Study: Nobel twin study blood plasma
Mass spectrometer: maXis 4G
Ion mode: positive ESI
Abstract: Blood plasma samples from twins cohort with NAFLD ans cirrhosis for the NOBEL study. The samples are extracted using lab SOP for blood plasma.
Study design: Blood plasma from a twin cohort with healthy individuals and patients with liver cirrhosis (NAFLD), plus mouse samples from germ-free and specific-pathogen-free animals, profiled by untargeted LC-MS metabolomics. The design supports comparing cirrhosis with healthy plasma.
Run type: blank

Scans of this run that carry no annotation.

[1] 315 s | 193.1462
179.057 330
153.029 375
152.907 357
148.071 321
139.016 410
135.044 384
131.023 410
127.001 999
121.005 375
78.949 366

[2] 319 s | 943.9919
943.998 999
682.831 118
618.760 121
333.973 124
301.832 158
287.975 114
272.120 118
229.097 130
171.009 152
101.099 114

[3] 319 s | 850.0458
850.038 85
809.006 506
807.999 999
656.887 85
565.962 85
523.967 121
245.935 115
234.932 96
197.123 89
135.007 96

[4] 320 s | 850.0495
808.004 999
800.363 148
440.135 93
436.945 87
411.934 118
319.938 144
248.912 100
220.959 99
212.910 130
199.179 95

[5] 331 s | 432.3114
432.314 517
415.311 360
414.302 999
362.901 168
340.273 234
339.274 176
321.256 413
278.174 234
133.105 253
80.947 176

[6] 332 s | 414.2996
414.303 999
339.268 63
229.194 69
201.165 157
187.147 97
158.080 81
151.108 101
149.134 91
135.118 80
83.084 68

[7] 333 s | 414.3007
414.303 999
348.851 158
340.269 124
339.272 145
323.283 161
215.181 129
202.167 132
201.165 153
158.080 171
119.084 134

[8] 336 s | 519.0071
507.497 999
468.462 242
424.937 207
415.902 197
415.242 278
393.891 217
334.976 202
250.930 222
224.941 202
159.117 187

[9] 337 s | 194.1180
194.119 999
183.016 86
169.999 86
151.062 124
135.963 64
135.046 315
117.007 61
113.966 74
109.076 66
89.056 69

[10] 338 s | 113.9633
113.962 999
93.018 166
90.949 225

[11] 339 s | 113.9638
113.963 999
95.059 55
90.947 60

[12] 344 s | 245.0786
245.082 999
221.990 166
219.154 134
209.198 138
203.026 142
180.018 175
176.085 150
163.004 142
159.991 187
77.014 166

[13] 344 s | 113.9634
113.964 999
111.514 140
101.507 131
90.946 117

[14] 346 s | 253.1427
253.145 999
226.155 85
225.146 375
207.009 85
195.102 101
192.070 96
179.110 89
155.072 98
149.072 121
99.083 89

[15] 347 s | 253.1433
253.141 999
229.050 105
226.150 92
225.149 498
210.128 182
204.046 95
177.089 109
174.119 83
155.073 105
81.950 95

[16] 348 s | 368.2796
368.282 999
355.943 101
331.145 128
330.993 91
285.867 91
165.170 138
144.106 111
121.105 126
119.086 126
91.054 103

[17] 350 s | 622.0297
622.030 999
540.005 138
492.053 21
477.987 31
349.968 24
288.932 30
228.909 23
227.924 38
226.908 21
164.958 21

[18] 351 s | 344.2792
344.283 999
342.092 84
285.203 95
251.957 74
209.189 89
200.244 74
175.961 72
150.936 85
130.890 70
85.030 244

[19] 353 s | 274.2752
274.275 999
262.970 85
258.867 102
256.265 105
255.943 102
230.242 119
212.921 95
208.874 112
197.093 108
157.058 115

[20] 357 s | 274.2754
274.275 999
256.259 80
249.103 69
237.146 110
236.780 71
221.156 71
149.061 87
142.054 89
134.096 80
125.132 105

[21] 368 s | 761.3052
746.172 153
526.835 144
475.174 340
437.964 117
429.195 110
299.142 223
281.131 117
241.136 160
184.073 999
86.095 175

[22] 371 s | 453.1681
453.173 999
393.293 144
372.030 175
362.011 133
360.238 172
271.081 119
251.033 161
229.006 133
214.155 126
196.127 154

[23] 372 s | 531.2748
531.273 148
411.176 33
397.195 41
263.128 94
135.080 44
133.064 162
120.088 69
119.085 999
118.086 36
111.043 50

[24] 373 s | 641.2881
443.194 73
437.190 265
435.683 101
435.190 100
434.687 487
434.184 999
368.156 101
367.154 182
233.075 318
119.086 372

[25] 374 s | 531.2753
531.276 147
437.192 88
263.125 90
247.069 74
175.079 74
133.063 113
120.086 110
119.085 999
118.085 135
99.045 67

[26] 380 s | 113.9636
113.965 999
90.947 220

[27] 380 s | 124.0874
124.087 999
122.024 70
79.053 90

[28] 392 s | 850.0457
831.148 211
809.012 263
807.999 999
675.983 120
591.160 89
482.285 94
436.871 85
323.158 83
299.928 100
175.990 187

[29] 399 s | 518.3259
518.328 999
498.495 275
353.192 170
319.869 175
275.114 214
263.850 175
186.980 192
184.073 947
86.099 188
81.071 201

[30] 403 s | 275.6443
254.103 595
248.009 571
247.125 535
245.098 642
229.996 725
198.955 654
193.969 559
193.118 523
150.938 606
133.066 999

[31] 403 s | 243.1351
243.136 999
232.879 125
213.079 122
210.935 81
202.071 149
194.990 98
176.981 98
148.898 180
125.991 68
106.072 156

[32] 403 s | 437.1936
437.196 999
435.048 166
377.181 131
335.155 198
334.160 114
303.117 111
256.960 114
227.047 134
137.091 125
133.067 102

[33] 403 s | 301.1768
301.179 999
297.104 101
295.868 54
261.082 43
260.079 43
260.054 34
255.142 36
253.179 39
145.051 36
131.068 36

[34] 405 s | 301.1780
301.177 999
279.086 161
243.112 135
212.999 158
212.921 184
201.114 143
194.982 158
193.030 161
133.074 139
118.082 120

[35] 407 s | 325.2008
325.204 503
293.177 173
269.141 680
269.104 76
251.126 120
238.115 147
237.111 698
209.117 999
153.056 139
87.044 78

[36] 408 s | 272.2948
272.294 999
255.159 76
254.284 58
250.946 52
246.090 79
241.071 60
212.867 54
207.067 49
177.115 61
97.992 96

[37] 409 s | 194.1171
194.115 999
142.018 94
141.970 103
135.045 482
134.885 134
133.941 143
113.940 138
102.970 143
98.987 161
95.045 205

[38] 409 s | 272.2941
272.295 999
254.289 75
231.875 60
219.964 46
212.970 44
208.040 37
185.982 49
169.909 44
152.091 42
100.075 52

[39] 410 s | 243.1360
243.137 999
237.089 91
229.972 91
209.199 141
185.982 100
184.070 103
179.073 117
174.000 155
159.967 111
98.986 94

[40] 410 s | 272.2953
272.293 999
240.150 105
229.059 123
218.182 105
184.943 111
184.025 99
125.091 105
120.988 126
102.971 99
97.101 96

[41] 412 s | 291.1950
291.197 556
249.184 999
234.157 70
233.156 212
228.140 44
217.159 71
203.105 98
175.069 47
161.099 73
101.059 50

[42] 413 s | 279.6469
240.097 971
185.009 462
184.074 999
178.030 398
159.177 407
154.941 416
119.018 426
114.995 416
112.985 509
80.948 426

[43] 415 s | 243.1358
243.135 999
224.166 126
206.981 138
161.091 102
159.969 87
156.975 112
150.107 99
141.961 116
131.982 102
95.085 92

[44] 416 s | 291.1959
291.197 999
264.103 114
249.183 265
203.108 313
195.065 111
192.993 114
180.963 122
161.094 176
160.817 157
112.019 117

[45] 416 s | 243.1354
243.138 999
239.016 125
222.018 99
218.900 96
186.159 106
183.112 112
176.980 99
140.991 154
108.047 109
85.101 99

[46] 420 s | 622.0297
622.028 999
558.019 39
540.010 104
475.998 82
331.955 36
254.931 31
245.950 40
208.977 38
156.062 31
104.101 30

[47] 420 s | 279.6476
240.100 505
192.957 174
185.073 135
184.074 999
180.957 216
149.025 122
139.034 144
133.066 171
112.988 214
104.108 449

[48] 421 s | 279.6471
240.098 477
228.981 145
192.955 175
184.074 999
180.954 177
154.941 148
136.930 161
125.002 195
112.990 354
104.107 544

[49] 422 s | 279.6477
240.097 534
184.073 999
162.947 557
149.009 480
136.929 778
133.064 595
131.003 480
112.991 404
95.084 534
86.096 961

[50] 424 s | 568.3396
568.344 999
566.319 196
507.251 229
387.198 79
185.074 82
184.073 511
166.062 111
125.005 204
104.107 285
86.094 90

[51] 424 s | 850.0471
810.012 80
809.002 75
808.000 999
677.610 69
675.959 102
563.961 80
513.222 75
299.924 114
167.955 69
104.102 68

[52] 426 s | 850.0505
850.058 278
809.979 92
809.004 72
807.998 999
787.338 97
675.973 269
451.954 84
434.202 73
297.935 69
166.061 70

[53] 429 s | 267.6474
251.208 275
240.098 770
218.005 359
185.078 724
184.073 999
154.938 313
139.007 549
130.999 320
124.996 442
115.959 267

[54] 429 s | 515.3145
515.314 384
459.248 999
313.269 847
312.300 141
292.953 130
257.250 171
184.071 384
181.027 132
146.981 919
86.096 566

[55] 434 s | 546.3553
546.358 759
526.990 353
408.019 158
285.141 169
258.805 161
244.954 176
240.124 161
232.921 169
185.071 237
184.072 999

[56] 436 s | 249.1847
249.186 999
228.101 18
217.121 23
194.123 32
193.123 202
175.107 17
157.090 17
146.012 18
137.060 36
124.085 21

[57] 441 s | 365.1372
365.135 999
363.046 67
312.167 85
289.181 67
285.110 67
261.149 80
221.117 67
198.966 78
137.057 71
122.937 73

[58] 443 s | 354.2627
354.260 999
312.256 296
275.975 222
252.892 204
242.138 322
224.130 218
200.131 240
184.072 396
182.122 300
136.117 189

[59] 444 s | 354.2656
354.265 999
331.315 128
312.227 205
242.146 192
184.071 134
165.093 150
154.126 153
136.113 122
117.072 269
109.106 165

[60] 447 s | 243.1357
243.135 999
226.218 178
220.918 165
213.012 157
202.220 178
193.087 149
190.139 140
163.098 182
159.971 206
129.055 149

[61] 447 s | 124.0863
124.087 999
113.963 102

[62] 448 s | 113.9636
113.965 999
110.013 44
108.953 102
100.004 129
99.031 183
90.947 95

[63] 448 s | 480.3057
418.823 179
386.299 228
340.292 403
339.289 999
308.300 238
271.006 182
231.193 207
231.099 168
216.066 214
174.155 168

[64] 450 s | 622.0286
622.027 999
540.006 131
445.269 35
309.951 36
291.940 70
274.932 45
269.935 43
246.917 42
229.914 38
228.913 49

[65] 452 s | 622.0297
622.027 999
558.026 84
540.002 112
477.986 68
391.980 36
374.038 87
351.960 42
287.949 41
267.946 60
248.923 53

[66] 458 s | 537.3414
537.340 999
535.280 169
526.782 99
519.183 89
507.494 181
422.745 89
379.001 89
302.943 89
162.924 89
95.086 107

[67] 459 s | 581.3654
581.367 999
548.509 175
480.820 154
421.939 143
402.906 132
395.472 136
379.159 132
260.916 143
241.104 143
205.952 136

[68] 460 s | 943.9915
907.012 675
554.793 545
451.219 610
401.869 662
355.901 623
354.826 558
313.067 493
144.919 545
129.104 999
104.107 636

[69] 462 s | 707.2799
705.579 92
704.573 118
703.589 71
366.142 271
365.135 999
330.932 72
269.106 74
243.100 71
185.074 254
184.072 976

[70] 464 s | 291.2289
291.231 999
276.074 80
275.096 92
265.064 114
232.927 76
222.897 103
191.144 107
186.913 118
133.969 103
80.945 103

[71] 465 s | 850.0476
850.039 163
808.998 99
808.001 999
807.923 90
675.974 119
368.982 79
319.661 80
255.109 79
250.910 97
201.096 71

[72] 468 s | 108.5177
98.512 999
97.514 180
91.055 153
87.004 564

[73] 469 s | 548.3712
548.374 999
531.392 61
527.113 49
526.985 88
519.195 52
508.734 49
184.071 296
115.958 61
105.113 73
104.107 228

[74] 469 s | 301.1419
301.143 999
263.206 92
215.145 88
195.082 90
188.154 72
174.101 97
133.930 126
133.068 75
131.933 77
80.951 75

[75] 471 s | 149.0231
149.023 999
116.971 72

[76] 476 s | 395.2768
395.280 999
337.209 135
331.067 124
319.191 131
308.048 124
306.999 135
264.889 177
184.066 230
138.133 156
125.000 128

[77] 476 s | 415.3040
415.300 999
413.298 125
374.803 120
367.155 163
256.864 123
256.150 131
256.067 104
163.144 115
119.089 115
77.005 160

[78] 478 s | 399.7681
358.243 591
339.219 999
321.205 591
302.131 449
263.837 408
232.005 612
218.051 387
150.933 418
124.999 846
123.118 398

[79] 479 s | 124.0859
124.087 999
115.919 57
107.062 71
84.960 95
83.061 54
79.047 38
75.010 40

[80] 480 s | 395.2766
395.277 999
393.213 81
347.087 63
265.185 93
264.275 103
184.068 68
155.006 117
135.953 63
124.998 109
123.042 69

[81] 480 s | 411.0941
411.096 999
409.225 63
393.246 110
329.144 66
323.207 68
306.833 89
253.142 69
225.046 86
156.998 86
155.008 99

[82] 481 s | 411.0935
411.095 999
409.282 138
393.242 210
389.154 105
334.164 95
310.870 120
291.707 108
211.023 108
165.025 98
163.014 95

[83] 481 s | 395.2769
395.275 999
393.216 188
340.965 177
337.126 123
312.186 133
264.256 164
240.231 140
165.090 140
155.011 235
98.986 170

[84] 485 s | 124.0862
124.089 999
116.971 55
113.965 71

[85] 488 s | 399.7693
357.228 652
340.221 739
339.226 999
331.222 408
269.045 313
266.978 426
227.140 634
208.892 365
204.184 374
197.048 330

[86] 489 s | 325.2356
325.234 999
296.054 127
251.061 160
251.035 120
246.100 133
210.097 169
204.993 143
170.997 107
156.869 127
136.960 114

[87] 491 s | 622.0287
622.026 999
558.023 60
540.004 87
477.989 52
393.969 60
311.950 57
287.944 43
247.930 63
210.918 45
104.107 125

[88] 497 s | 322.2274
322.223 999
320.230 174
304.144 141
285.242 138
285.181 147
231.125 124
217.125 275
211.205 141
131.068 170
131.007 272

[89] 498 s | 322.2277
322.229 999
320.232 562
306.277 278
291.070 381
281.244 284
229.213 257
177.095 284
141.167 298
123.114 243
85.099 270

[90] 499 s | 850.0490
850.040 202
848.495 87
808.001 999
807.937 113
782.571 96
599.495 104
451.967 119
299.924 149
245.938 140
184.073 99

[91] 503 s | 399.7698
383.269 154
378.899 103
358.238 110
357.234 262
340.228 98
339.220 999
331.216 154
321.207 331
319.193 120
184.069 195

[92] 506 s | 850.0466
850.034 172
810.009 125
809.010 292
808.004 999
732.524 118
543.968 148
478.338 112
451.955 110
432.953 122
184.072 376

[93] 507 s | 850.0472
850.042 125
807.998 999
782.560 112
642.908 106
563.983 84
259.018 108
234.960 104
232.048 110
184.073 266
162.947 90

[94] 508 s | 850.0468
809.009 241
808.010 999
543.969 104
542.405 117
457.261 110
299.930 144
247.923 115
184.071 133
175.987 149
166.063 115

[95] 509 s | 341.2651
341.267 999
331.229 115
323.052 104
283.178 107
281.179 118
271.152 98
212.056 118
190.970 118
165.164 107
112.991 107

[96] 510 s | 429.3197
429.322 999
390.173 59
379.755 50
358.849 54
339.215 52
334.098 50
313.304 52
311.293 65
189.004 60
167.017 50

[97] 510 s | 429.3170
429.322 999
382.183 74
343.056 80
340.233 81
278.218 74
264.207 72
223.018 94
203.087 69
196.867 76
82.945 83

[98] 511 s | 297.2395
297.240 999
295.210 133
283.266 133
166.181 129
151.148 129
141.125 214
137.092 153
110.973 121
85.030 133
80.025 205

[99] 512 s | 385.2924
383.160 735
299.010 999
296.975 810
284.184 754
184.062 716
178.871 848
176.129 716
175.088 905
148.971 697
142.102 659

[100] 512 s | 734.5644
675.044 83
592.832 83
577.592 110
576.725 70
532.374 83
422.289 67
225.977 88
185.076 229
184.073 999
129.101 67
